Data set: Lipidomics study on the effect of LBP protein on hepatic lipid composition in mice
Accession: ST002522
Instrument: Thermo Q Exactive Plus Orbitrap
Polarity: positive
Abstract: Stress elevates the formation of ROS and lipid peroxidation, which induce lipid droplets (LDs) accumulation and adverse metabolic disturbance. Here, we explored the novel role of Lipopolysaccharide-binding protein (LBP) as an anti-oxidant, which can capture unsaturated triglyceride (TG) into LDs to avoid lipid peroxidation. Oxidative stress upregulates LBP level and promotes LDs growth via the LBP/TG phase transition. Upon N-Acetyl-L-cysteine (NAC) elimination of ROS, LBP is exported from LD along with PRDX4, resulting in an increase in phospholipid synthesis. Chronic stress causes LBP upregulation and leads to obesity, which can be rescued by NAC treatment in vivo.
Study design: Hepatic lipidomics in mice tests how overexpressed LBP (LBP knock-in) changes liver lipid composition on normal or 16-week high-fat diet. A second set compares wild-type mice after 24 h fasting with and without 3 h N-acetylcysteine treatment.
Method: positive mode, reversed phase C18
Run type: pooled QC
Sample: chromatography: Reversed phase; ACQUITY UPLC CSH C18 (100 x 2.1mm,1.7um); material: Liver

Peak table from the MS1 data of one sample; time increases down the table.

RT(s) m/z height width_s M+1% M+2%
190 690.474 8.1e5 14 29 11
190 541.913 5.6e5 8 79 -
191 265.254 4.3e6 19 19 -
191 382.205 5.8e5 23 - -
191 441.255 5.1e5 24 36 -
191 468.407 4.8e5 14 37 -
193 508.342 1.9e6 12 31 -
193 282.262 1.1e6 19 24 -
193 282.257 4.7e5 18 - -
193 426.291 4.6e5 23 30 -
193 226.217 3.9e5 19 - -
193 282.366 3.7e5 22 - -
195 304.262 1.7e6 20 18 -
195 678.474 6.7e5 15 46 -
198 282.266 9.7e5 19 - -
198 411.183 5.9e5 12 31 -
198 415.238 4.1e5 11 21 -
199 227.213 5.4e5 11 - -
199 271.228 5.1e5 34 - -
201 408.310 4.7e6 12 24 5
201 228.197 3.8e6 11 15 -
201 366.233 2.8e6 23 20 -
201 250.179 7.9e5 10 11 -
201 284.295 7.0e5 11 26 -
201 479.171 5.1e5 14 29 -
201 434.221 3.8e5 23 26 -
202 424.284 6.1e5 10 31 -
203 431.386 9.3e5 12 28 -
203 694.469 5.0e5 11 44 -
205 384.364 1.8e6 12 31 4
205 296.296 4.0e5 20 - -
209 510.394 6.0e5 14 35 -
210 876.805 1.1e6 5 57 -
210 874.789 7.6e5 8 - -
210 852.805 6.5e5 5 48 -
213 538.389 3.0e6 12 31 5
214 394.218 6.4e5 12 25 -
214 220.936 4.1e5 235 - -
216 466.332 9.1e5 11 26 -
216 560.371 8.3e5 10 28 -
